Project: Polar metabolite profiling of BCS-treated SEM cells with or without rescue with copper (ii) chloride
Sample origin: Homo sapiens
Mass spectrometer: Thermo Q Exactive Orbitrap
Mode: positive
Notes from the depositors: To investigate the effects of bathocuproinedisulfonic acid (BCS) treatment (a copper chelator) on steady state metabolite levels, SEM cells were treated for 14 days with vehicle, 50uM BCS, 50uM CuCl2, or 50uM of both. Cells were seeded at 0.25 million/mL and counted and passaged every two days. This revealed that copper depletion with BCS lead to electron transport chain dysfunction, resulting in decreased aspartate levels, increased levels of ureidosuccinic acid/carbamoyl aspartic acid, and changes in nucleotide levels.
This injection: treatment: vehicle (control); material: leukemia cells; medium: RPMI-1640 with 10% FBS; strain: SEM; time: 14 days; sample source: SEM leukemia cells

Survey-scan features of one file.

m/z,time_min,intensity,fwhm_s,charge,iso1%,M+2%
87.175,1.85,6.1e5,13,-,-,-
89.953,1.85,5.6e5,7,-,-,-
754.528,1.85,5.5e5,13,-,-,-
86.951,1.85,5.5e5,10,-,-,-
90.177,1.85,5.4e5,7,-,-,-
864.636,1.85,5.3e5,12,-,-,-
738.538,1.85,5.3e5,10,-,-,-
716.518,1.85,4.9e5,16,-,-,-
82.951,1.85,4.8e5,16,-,-,-
125.000,1.85,4.7e5,15,-,-,-
84.731,1.85,4.3e5,12,-,-,-
90.290,1.85,4.2e5,15,-,-,-
640.582,1.85,4.0e5,9,-,-,-
449.147,1.85,3.7e5,7,-,-,-
92.956,1.85,3.5e5,7,-,-,-
866.654,1.85,3.3e5,10,-,-,-
775.538,1.85,3.3e5,10,-,-,-
826.625,1.85,3.2e5,12,-,-,-
339.215,1.85,3.2e5,12,-,-,-
502.243,1.85,2.9e5,15,-,-,-
87.062,1.85,2.4e5,7,-,-,-
672.590,1.85,2.2e5,7,-,-,-
352.320,1.87,6.7e5,12,-,-,-
842.653,1.87,6.7e5,16,-,-,-
742.569,1.87,6.4e5,12,1,52,-
664.525,1.87,6.4e5,10,-,-,-
336.325,1.87,6.0e5,21,-,-,-
822.593,1.87,5.7e5,10,1,72,-
295.226,1.87,5.0e5,17,-,-,-
392.253,1.87,4.6e5,9,-,-,-
81.392,1.87,4.4e5,15,-,-,-
81.618,1.87,4.1e5,18,-,-,-
354.335,1.87,3.8e5,10,-,-,-
457.302,1.87,3.8e5,9,-,-,-
86.065,1.87,2.7e5,7,-,-,-
79.840,1.87,2.7e5,7,-,-,-
778.530,1.90,5.2e5,9,-,-,-
648.625,1.90,4.0e5,25,-,-,-
728.517,1.90,3.8e5,7,-,-,-
82.955,1.90,3.8e5,15,-,-,-
818.636,1.90,3.3e5,9,-,-,-
184.069,1.90,2.7e5,10,-,-,-
741.521,1.90,2.5e5,10,-,-,-
463.363,1.92,7.9e5,15,-,-,-
477.378,1.92,7.2e5,13,-,-,-
233.153,1.92,6.7e5,12,-,-,-
207.174,1.92,5.4e5,12,-,-,-
306.125,1.92,5.3e5,9,-,-,-
237.112,1.92,5.3e5,7,-,-,-
421.316,1.92,5.2e5,10,-,-,-
221.117,1.92,4.9e5,9,-,-,-
209.117,1.92,4.9e5,10,-,-,-
650.435,1.92,4.8e5,9,-,-,-
678.464,1.92,4.3e5,6,-,-,-
368.241,1.92,4.2e5,16,-,-,-
369.350,1.92,3.7e5,10,-,-,-
294.226,1.92,3.5e5,7,-,-,-
87.846,1.92,2.9e5,10,-,-,-
237.185,1.92,2.9e5,10,-,-,-
756.578,1.92,2.4e5,10,-,-,-
549.978,1.94,6.6e5,10,-,-,-
501.114,1.94,5.6e5,12,-,-,-
307.226,1.94,5.4e5,10,-,-,-
321.205,1.94,5.4e5,12,-,-,-
554.284,1.94,5.0e5,9,-,-,-
387.191,1.94,4.7e5,7,-,-,-
331.001,1.94,4.6e5,13,-,-,-
337.236,1.94,4.5e5,15,-,-,-
282.206,1.94,4.4e5,9,-,-,-
279.231,1.94,4.2e5,10,-,-,-
305.247,1.94,4.1e5,15,-,-,-
424.026,1.94,4.0e5,6,-,-,-
676.447,1.94,4.0e5,10,-,-,-
281.139,1.94,3.8e5,30,-,-,-
139.112,1.94,3.4e5,16,-,-,-
267.195,1.94,3.3e5,12,-,-,-
843.656,1.94,3.2e5,16,-,-,-
275.200,1.94,3.0e5,15,-,-,-
292.109,1.94,2.8e5,7,-,-,-
119.085,1.94,2.6e5,21,-,-,-
243.182,1.97,7.4e5,9,-,-,-
731.601,1.97,6.0e5,18,-,-,-
293.211,1.97,5.9e5,16,-,-,-
247.169,1.97,5.4e5,12,-,-,-
281.174,1.97,5.4e5,12,-,-,-
295.189,1.97,5.4e5,16,-,-,-
159.065,1.97,5.3e5,16,-,-,-
305.210,1.97,5.2e5,10,-,-,-
249.184,1.97,5.2e5,9,-,-,-
284.221,1.97,5.1e5,10,-,-,-
384.294,1.97,4.7e5,6,-,-,-
269.211,1.97,4.3e5,7,-,-,-
279.180,1.97,4.2e5,7,-,-,-
351.215,1.97,3.7e5,21,-,-,-
78.285,1.97,3.6e5,13,-,-,-
277.215,1.97,3.5e5,10,-,-,-
235.169,1.97,3.1e5,15,-,-,-
347.184,1.97,3.1e5,15,-,-,-
327.158,1.97,2.8e5,7,-,-,-
251.164,1.97,2.7e5,15,-,-,-
307.189,1.97,2.7e5,19,-,-,-
218.138,1.97,2.6e5,6,-,-,-
689.552,1.99,7.0e5,12,-,-,-
278.093,1.99,6.7e5,9,-,-,-
211.169,1.99,6.4e5,13,-,-,-
219.174,1.99,5.6e5,10,-,-,-
303.194,1.99,5.4e5,15,-,-,-
117.091,1.99,5.1e5,9,-,-,-
219.101,1.99,4.6e5,15,-,-,-
717.585,1.99,4.4e5,15,-,-,-
349.199,1.99,4.3e5,13,-,-,-
345.205,1.99,4.3e5,12,-,-,-
291.195,1.99,4.3e5,19,-,-,-
323.220,1.99,4.1e5,10,-,-,-
233.174,1.99,4.0e5,10,-,-,-
352.247,1.99,3.8e5,15,-,-,-
285.221,1.99,3.8e5,10,-,-,-
255.122,1.99,3.8e5,15,-,-,-
787.659,1.99,3.6e5,22,-,-,-
289.216,1.99,3.4e5,16,-,-,-
384.236,1.99,3.4e5,10,-,-,-
272.185,1.99,3.0e5,6,-,-,-
570.231,1.99,3.0e5,7,-,-,-
329.174,1.99,2.7e5,10,-,-,-
193.122,1.99,2.3e5,21,-,-,-
221.153,1.99,2.1e5,13,-,-,-
299.199,2.02,7.1e5,18,-,-,-
193.159,2.02,5.5e5,12,-,-,-
330.053,2.02,5.4e5,7,-,-,-
269.138,2.02,4.4e5,9,-,-,-
302.210,2.02,4.2e5,7,-,-,-
258.148,2.02,4.1e5,7,-,-,-
326.253,2.02,4.1e5,6,-,-,-
487.098,2.02,4.1e5,12,-,-,-
311.221,2.02,3.6e5,10,-,-,-
309.205,2.02,3.4e5,16,-,-,-
261.184,2.02,3.3e5,12,-,-,-
256.154,2.02,3.3e5,7,-,-,-
319.189,2.02,3.2e5,13,-,-,-
181.122,2.02,3.1e5,16,-,-,-
267.159,2.02,3.0e5,10,-,-,-
121.101,2.02,2.6e5,18,-,-,-
276.159,2.04,7.3e5,10,-,-,-
333.205,2.04,7.0e5,19,-,-,-
192.138,2.04,6.9e5,9,-,-,-
101.060,2.04,4.6e5,15,-,-,-
287.200,2.04,4.6e5,13,-,-,-
286.248,2.04,3.5e5,18,-,-,-
175.148,2.04,3.5e5,22,-,-,-
221.138,2.04,3.2e5,6,-,-,-
113.060,2.04,3.0e5,7,-,-,-
211.133,2.04,2.8e5,19,-,-,-
123.117,2.04,2.8e5,21,-,-,-
133.101,2.04,2.6e5,18,-,-,-
151.112,2.04,2.4e5,19,-,-,-
165.091,2.04,2.3e5,25,-,-,-
169.122,2.04,2.2e5,15,-,-,-
169.086,2.07,7.3e5,10,-,-,-
123.080,2.07,7.2e5,19,-,-,-
330.335,2.07,6.1e5,12,-,-,-
214.180,2.07,5.9e5,12,-,-,-
482.323,2.07,5.4e5,9,-,-,-
114.037,2.07,5.2e5,7,-,-,-
295.210,2.07,4.7e5,7,-,-,-
207.159,2.07,4.5e5,6,-,-,-
259.169,2.07,4.1e5,9,-,-,-
277.179,2.07,3.6e5,25,-,-,-
171.101,2.07,3.5e5,10,-,-,-
153.091,2.07,3.4e5,13,-,-,-
91.054,2.07,3.0e5,12,-,-,-
508.375,2.07,2.9e5,12,-,-,-
321.018,2.07,2.8e5,7,-,-,-
179.107,2.07,2.5e5,19,-,-,-
234.133,2.07,2.4e5,7,-,-,-
205.086,2.07,2.4e5,43,-,-,-
242.175,2.07,2.1e5,9,-,-,-
383.216,2.07,1.9e5,51,-,-,-
228.123,2.09,6.4e5,7,-,-,-
510.391,2.09,5.2e5,10,-,-,-
252.060,2.09,5.0e5,7,-,-,-
241.170,2.09,4.8e5,10,-,-,-
373.060,2.09,3.4e5,6,-,-,-
200.164,2.09,3.4e5,12,-,-,-
588.242,2.09,3.2e5,7,-,-,-
301.179,2.09,2.8e5,18,-,-,-
139.075,2.09,2.8e5,10,-,-,-
974.741,2.09,2.7e5,22,-,-,-
177.127,2.09,1.8e5,12,-,-,-
473.082,2.12,6.3e5,10,-,-,-
564.356,2.12,6.1e5,6,-,-,-
815.690,2.12,5.9e5,30,1,47,-
608.386,2.12,4.2e5,10,-,-,-
331.153,2.12,3.7e5,13,-,-,-
537.212,2.12,3.1e5,10,-,-,-
175.075,2.12,3.1e5,10,-,-,-
137.096,2.12,2.7e5,19,-,-,-
225.159,2.12,2.7e5,9,-,-,-
348.273,2.12,2.5e5,6,-,-,-
328.109,2.12,2.3e5,21,-,-,-
289.179,2.12,2.2e5,9,-,-,-
